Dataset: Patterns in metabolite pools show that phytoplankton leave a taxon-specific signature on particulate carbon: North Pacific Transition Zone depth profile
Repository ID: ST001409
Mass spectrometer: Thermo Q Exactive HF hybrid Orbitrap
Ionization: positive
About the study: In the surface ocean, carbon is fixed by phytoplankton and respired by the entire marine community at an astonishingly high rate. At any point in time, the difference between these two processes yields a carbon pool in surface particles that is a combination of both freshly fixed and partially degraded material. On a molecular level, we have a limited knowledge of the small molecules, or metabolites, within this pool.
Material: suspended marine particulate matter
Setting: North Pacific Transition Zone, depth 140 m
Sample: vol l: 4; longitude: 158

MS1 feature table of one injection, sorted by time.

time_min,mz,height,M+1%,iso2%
7.81,257.165,5.8e4,-,-
7.81,288.290,5.4e4,-,-
7.81,183.113,3.7e4,-,-
7.81,425.178,3.5e4,-,-
7.81,249.185,3.5e4,-,-
7.82,137.130,4.5e4,-,-
7.82,131.162,3.9e4,-,-
7.84,137.046,1.5e5,-,-
7.84,217.108,5.2e4,-,-
7.84,145.097,5.0e4,-,-
7.84,177.077,3.4e4,-,-
7.85,138.136,1.4e5,-,-
7.85,184.133,5.2e4,-,-
7.85,113.035,3.7e4,-,-
7.87,93.138,1.2e5,-,-
7.87,184.108,3.8e4,-,-
7.88,152.071,1.3e5,-,-
7.91,274.274,3.3e4,-,-
7.93,115.050,5.6e4,-,-
7.93,135.102,3.3e4,-,-
7.93,171.084,3.3e4,-,-
7.94,205.097,7.7e4,-,-
7.94,188.071,6.9e4,-,-
7.94,169.127,4.5e4,-,-
7.94,210.076,3.3e4,-,-
7.96,172.133,1.0e5,-,-
7.96,176.082,4.5e4,-,-
7.96,215.103,4.0e4,-,-
7.96,261.160,3.9e4,-,-
7.96,95.086,3.4e4,-,-
7.96,128.107,3.4e4,-,-
7.97,208.116,9.8e4,-,-
7.97,115.087,4.4e4,-,-
7.97,124.112,4.2e4,-,-
7.97,107.050,3.7e4,-,-
7.97,202.108,3.7e4,-,-
7.97,155.118,3.6e4,-,-
7.99,191.089,7.1e4,-,-
7.99,188.128,6.2e4,-,-
7.99,172.097,5.1e4,-,-
7.99,211.108,4.6e4,-,-
7.99,105.045,4.3e4,-,-
7.99,336.326,3.5e4,-,-
7.99,142.123,3.2e4,-,-
8.00,140.059,4.6e4,-,-
8.00,279.159,4.2e4,-,-
8.02,92.071,4.0e4,-,-
8.02,230.150,4.0e4,-,-
8.02,284.295,3.7e4,-,-
8.02,110.080,3.6e4,-,-
8.02,200.103,3.4e4,-,-
8.04,117.102,3.9e4,-,-
8.05,232.119,5.1e4,-,-
8.05,208.100,4.3e4,-,-
8.05,188.038,4.2e4,-,-
8.05,245.150,3.5e4,-,-
8.07,186.113,7.1e4,-,-
8.07,446.865,4.3e4,-,-
8.07,131.162,4.2e4,-,-
8.07,203.139,3.4e4,-,-
8.08,189.062,4.5e4,-,-
8.08,272.091,3.7e4,-,-
8.08,377.071,3.5e4,-,-
8.08,261.160,3.5e4,-,-
8.10,175.087,4.0e4,-,-
8.10,396.169,3.7e4,-,-
8.10,218.129,3.7e4,-,-
8.11,89.035,4.1e4,-,-
8.11,179.118,4.1e4,-,-
8.13,154.086,4.1e4,-,-
8.13,159.076,3.9e4,-,-
8.13,411.989,3.4e4,-,-
8.14,244.093,1.2e5,-,-
8.14,123.055,4.6e4,-,-
8.14,126.055,4.1e4,-,-
8.14,144.077,3.9e4,-,-
8.14,167.118,3.5e4,-,-
8.14,149.060,3.4e4,-,-
8.14,230.103,3.4e4,-,-
8.16,158.081,1.5e5,-,-
8.16,176.128,1.4e5,-,-
8.16,190.050,4.0e4,-,-
8.16,108.056,4.0e4,-,-
8.16,204.113,3.4e4,-,-
8.16,249.123,3.3e4,-,-
8.16,380.173,3.3e4,-,-
8.17,198.149,3.9e4,-,-
8.17,211.144,3.4e4,-,-
8.19,183.160,9.6e4,-,-
8.19,299.160,6.6e4,-,-
8.19,163.133,4.4e4,-,-
8.19,152.118,4.3e4,-,-
8.19,334.083,4.3e4,-,-
8.19,225.123,3.4e4,-,-
8.19,105.045,3.4e4,-,-
8.20,223.052,3.5e4,-,-
8.20,112.062,3.4e4,-,-
8.20,136.062,3.3e4,-,-
8.22,149.100,5.9e4,-,-
8.22,185.077,5.7e4,-,-
8.22,396.037,5.1e4,-,-
8.22,196.097,4.9e4,-,-
8.22,347.145,3.5e4,-,-
8.23,163.075,4.7e4,-,-
8.23,167.060,4.7e4,-,-
8.23,237.987,4.0e4,-,-
8.23,207.018,3.9e4,-,-
8.23,284.295,3.8e4,-,-
8.25,221.023,4.6e4,-,-
8.25,142.123,3.4e4,-,-
8.26,109.101,5.0e4,-,-
8.26,173.092,3.6e4,-,-
8.28,283.573,4.1e4,-,-
8.28,138.091,3.9e4,-,-
8.28,153.139,3.9e4,-,-
8.28,112.059,3.3e4,-,-
8.28,93.045,3.2e4,-,-
8.29,174.112,1.6e5,-,-
8.29,122.006,1.4e5,-,-
8.29,166.082,1.2e5,-,-
8.29,163.033,7.3e4,-,-
8.29,421.061,6.9e4,-,-
8.29,181.127,4.3e4,-,-
8.29,318.112,4.2e4,-,-
8.29,177.077,4.1e4,-,-
8.29,126.086,3.3e4,-,-
8.31,190.107,1.9e5,-,-
8.31,314.001,6.5e4,-,-
8.31,226.021,5.4e4,-,-
8.31,128.107,4.0e4,-,-
8.31,149.071,3.8e4,-,-
8.32,333.081,1.2e5,-,-
8.32,197.008,1.0e5,-,-
8.32,120.066,4.9e4,-,-
8.32,175.087,4.3e4,-,-
8.32,172.110,4.3e4,-,-
8.32,176.118,3.7e4,-,-
8.32,140.021,3.7e4,-,-
8.32,168.102,3.5e4,-,-
8.32,165.051,3.5e4,-,-
8.34,185.092,1.8e5,-,-
8.34,163.116,1.3e5,-,-
8.34,200.042,7.6e4,-,-
8.34,183.073,6.8e4,-,-
8.34,193.063,5.4e4,-,-
8.34,179.118,3.5e4,-,-
8.34,275.143,3.3e4,-,-
8.34,167.013,3.3e4,-,-
8.35,225.021,2.0e5,-,-
8.35,276.093,1.5e5,-,-
8.35,176.092,1.4e5,-,-
8.35,184.030,5.1e4,-,-
8.35,154.061,3.9e4,-,-
8.35,182.129,3.8e4,-,-
8.35,107.049,3.6e4,-,-
8.35,272.091,3.5e4,-,-
8.35,285.181,3.3e4,-,-
8.37,164.118,3.9e4,-,-
8.37,223.052,3.7e4,-,-
8.37,200.103,3.5e4,-,-
8.38,174.039,1.2e5,-,-
8.38,313.044,4.1e4,-,-
8.38,199.181,3.8e4,-,-
8.38,196.144,3.7e4,-,-
8.38,187.999,3.7e4,-,-
8.40,198.112,1.5e5,-,-
8.40,213.110,1.4e5,-,-
8.40,239.021,1.1e5,-,-
8.40,227.018,6.1e4,-,-
8.40,241.019,5.4e4,-,-
8.40,211.300,5.4e4,-,-
8.40,212.894,5.3e4,-,-
8.40,163.075,4.7e4,-,-
8.40,148.039,4.5e4,-,-
8.41,191.093,7.1e4,-,-
8.41,153.041,6.8e4,-,-
8.41,446.865,5.7e4,-,-
8.41,95.048,4.2e4,-,-
8.41,190.050,4.1e4,-,-
8.41,332.186,3.7e4,-,-
8.41,171.084,3.4e4,-,-
8.43,165.062,2.3e5,-,-
8.43,153.054,1.3e5,-,-
8.43,135.030,7.8e4,-,-
8.43,256.079,7.8e4,-,-
8.43,240.022,5.2e4,-,-
8.43,110.035,4.4e4,-,-
8.43,89.035,4.0e4,-,-
8.43,198.079,3.9e4,-,-
8.43,356.938,3.8e4,-,-
8.43,140.004,3.7e4,-,-
8.43,297.160,3.6e4,-,-
8.44,127.050,1.1e5,-,-
8.44,147.113,7.5e4,-,-
8.44,437.997,4.8e4,-,-
8.44,471.354,4.4e4,-,-
8.44,122.097,4.3e4,-,-
8.44,115.095,3.6e4,-,-
8.44,117.102,3.4e4,-,-
8.44,111.075,3.3e4,-,-
8.44,288.144,3.2e4,-,-
8.47,140.038,6.7e4,-,-
8.49,277.199,5.1e4,-,-
8.49,146.092,3.7e4,-,-
8.49,105.045,3.5e4,-,-
8.49,241.004,3.5e4,-,-
8.50,178.107,4.9e4,-,-
8.50,227.536,4.8e4,-,-
8.50,93.045,3.7e4,-,-
8.50,64.065,3.7e4,-,-
8.52,83.015,4.2e4,-,-
8.52,385.197,3.9e4,-,-
8.52,167.118,3.6e4,-,-
8.52,204.124,3.5e4,-,-
8.52,281.150,3.4e4,-,-
8.52,285.181,3.3e4,-,-
8.53,237.153,4.5e4,-,-
8.53,169.072,3.7e4,-,-
8.53,149.060,3.5e4,-,-
8.53,336.180,3.5e4,-,-
8.55,123.055,4.0e4,-,-
8.55,131.162,3.7e4,-,-
8.56,165.058,1.2e5,-,-
8.56,152.070,8.0e4,-,-
8.56,133.105,3.5e4,-,-
8.56,249.185,3.2e4,-,-
8.58,125.130,8.3e4,-,-
8.58,202.108,4.0e4,-,-
8.59,261.160,3.5e4,-,-
8.61,410.943,5.8e4,-,-
8.61,204.982,5.1e4,-,-
8.61,196.108,4.1e4,-,-
8.61,138.091,3.9e4,-,-
8.61,311.020,3.3e4,-,-
8.62,160.133,1.6e5,-,-
8.62,90.055,4.8e4,-,-
8.62,256.166,3.5e4,-,-
8.64,95.086,3.3e4,-,-
8.65,173.092,1.7e5,-,-
8.67,147.047,1.0e5,-,-
8.68,206.139,5.4e4,-,-
8.68,249.185,3.6e4,-,-
8.68,108.056,3.3e4,-,-
8.70,60.056,3.7e4,-,-
8.71,130.050,7.9e4,-,-
8.71,115.060,6.3e4,-,-
8.71,581.576,3.9e4,-,-
8.71,117.102,3.3e4,-,-
8.71,82.538,3.3e4,-,-
8.73,243.958,1.5e5,-,-
8.73,171.076,5.4e4,-,-
8.73,302.912,5.2e4,-,-
8.73,145.076,4.7e4,-,-
8.73,184.108,3.2e4,-,-
8.74,328.203,5.9e4,-,-
8.74,411.800,4.5e4,-,-
8.74,195.113,3.6e4,-,-
8.76,123.055,4.1e4,-,-
8.76,242.223,3.9e4,-,-
8.76,181.097,3.9e4,-,-
8.80,607.742,2.0e5,-,-
8.82,438.783,2.1e5,-,-
8.82,436.785,1.3e5,-,-
8.82,246.986,6.7e4,-,-
8.82,469.724,6.2e4,-,-
8.82,107.049,3.8e4,-,-
8.82,131.162,3.4e4,-,-
8.83,508.791,1.4e5,-,-
8.83,156.102,8.6e4,-,-
8.83,287.902,8.4e4,-,-
8.83,511.892,8.0e4,-,-
8.83,228.134,8.0e4,-,-
8.83,299.884,7.8e4,-,-
8.83,414.939,7.6e4,-,-
8.83,513.889,4.6e4,-,-
8.83,496.707,4.1e4,-,-
8.83,288.289,3.8e4,-,-
8.83,319.828,3.4e4,-,-
8.85,603.746,2.1e5,-,-
8.85,506.793,1.6e5,-,-
8.85,337.835,1.1e5,-,-
8.85,425.025,1.1e5,-,-
8.85,115.059,9.5e4,-,-
8.85,300.804,9.3e4,-,-
8.85,244.878,9.1e4,-,-
8.85,298.806,8.3e4,-,-
8.85,601.748,8.1e4,-,-
8.85,427.023,6.3e4,-,-
8.85,423.027,6.1e4,-,-
8.85,345.888,6.0e4,-,-
8.85,297.886,5.0e4,-,-
8.85,583.573,4.8e4,-,-
8.85,593.660,4.2e4,-,-
8.85,302.802,3.8e4,-,-
8.85,434.787,3.8e4,-,-
8.85,170.100,3.7e4,-,-
8.87,242.880,1.5e5,-,-
8.87,202.966,1.0e5,-,-
8.87,314.886,9.6e4,-,-
8.87,308.892,9.4e4,-,-
8.87,504.795,8.4e4,-,-
8.87,609.739,8.1e4,-,-
8.87,509.894,7.7e4,-,-
8.87,315.833,7.4e4,-,-
8.87,393.761,6.9e4,-,-
8.87,317.831,6.8e4,-,-
8.87,510.789,6.7e4,-,-
8.87,288.862,5.1e4,-,-
8.87,279.159,4.2e4,-,-
8.87,352.847,4.0e4,-,-
8.87,167.118,3.6e4,-,-
8.87,136.022,3.5e4,-,-
8.87,525.650,3.3e4,-,-
8.88,467.726,7.2e4,-,-
8.88,249.185,3.6e4,-,-
8.88,154.134,3.2e4,-,-
8.91,401.752,9.2e4,-,-
8.91,186.113,3.9e4,-,-
8.91,523.652,3.6e4,-,-
8.93,440.781,1.4e5,22,34
8.93,349.884,8.5e4,-,-
8.93,240.882,6.9e4,-,-
8.93,244.988,5.9e4,-,-
8.93,350.850,5.4e4,-,-
8.94,327.200,1.6e5,-,-
8.94,198.124,1.3e5,-,-
8.94,412.941,1.2e5,-,-
8.94,224.095,6.3e4,-,-
8.94,260.890,5.6e4,-,-
8.94,465.728,4.9e4,-,-
8.94,409.802,4.3e4,-,-
8.94,439.784,4.0e4,-,-
8.94,145.927,3.3e4,-,-
8.96,244.944,9.9e4,-,-
8.96,358.270,8.0e4,-,-
8.96,188.951,6.3e4,-,-
8.96,187.955,5.3e4,-,-
8.96,301.882,4.4e4,-,-
8.96,211.300,4.0e4,-,-
8.96,202.931,3.4e4,-,-
8.96,256.263,3.3e4,-,-
8.99,241.960,1.5e5,-,-
8.99,347.886,1.3e5,-,-
8.99,110.084,8.7e4,-,-
8.99,206.980,5.8e4,-,-
8.99,194.129,4.2e4,-,-
8.99,216.124,4.2e4,-,-
8.99,243.207,3.5e4,-,-
8.99,257.165,3.4e4,-,-
9.00,355.017,1.2e5,-,-
9.00,299.160,3.8e4,-,-
9.00,132.077,3.4e4,-,-
9.02,204.964,1.3e5,-,-
9.02,181.082,4.3e4,-,-
9.02,149.060,3.7e4,-,-
9.02,224.036,3.3e4,-,-
9.03,210.112,3.7e4,-,-
9.03,315.300,3.6e4,-,-
9.05,283.973,1.5e5,31,-
9.05,357.015,1.4e5,-,-
9.05,242.946,8.9e4,-,-
9.05,141.102,4.0e4,-,-
9.05,167.118,3.7e4,-,-
9.06,285.971,1.8e5,-,-
9.06,115.059,9.9e4,-,-
9.06,330.926,6.5e4,-,-
9.06,288.934,5.6e4,-,-
9.06,422.184,3.3e4,-,-
9.09,302.935,4.4e4,-,-
9.11,70.066,2.2e5,-,-
9.11,146.081,6.7e4,-,-
9.11,286.972,6.1e4,-,-
9.11,140.118,5.7e4,-,-
9.11,286.936,5.2e4,-,-
9.11,181.052,4.9e4,-,-
9.11,153.139,3.5e4,-,-
9.12,170.117,1.3e5,-,-
9.12,332.924,7.1e4,-,-
9.12,159.121,6.4e4,-,-
9.12,124.112,5.1e4,-,-
9.12,182.024,4.9e4,-,-
9.12,287.968,4.8e4,-,-
9.12,246.134,4.7e4,-,-
9.12,144.113,4.4e4,-,-
9.12,125.020,4.4e4,-,-
9.12,63.058,4.3e4,-,-
9.12,366.051,4.2e4,-,-
9.12,167.061,4.1e4,-,-
9.12,108.081,4.1e4,-,-
9.14,207.073,2.1e5,-,-
9.14,373.094,1.3e5,-,-
9.14,146.117,1.1e5,-,-
9.14,145.097,4.6e4,-,-
9.14,120.096,4.6e4,-,-
9.14,302.138,3.4e4,-,-
9.15,102.075,4.5e4,-,-
9.15,117.102,4.0e4,-,-
9.15,196.097,3.9e4,-,-
9.17,117.074,1.3e5,-,-
9.17,76.103,9.0e4,-,-
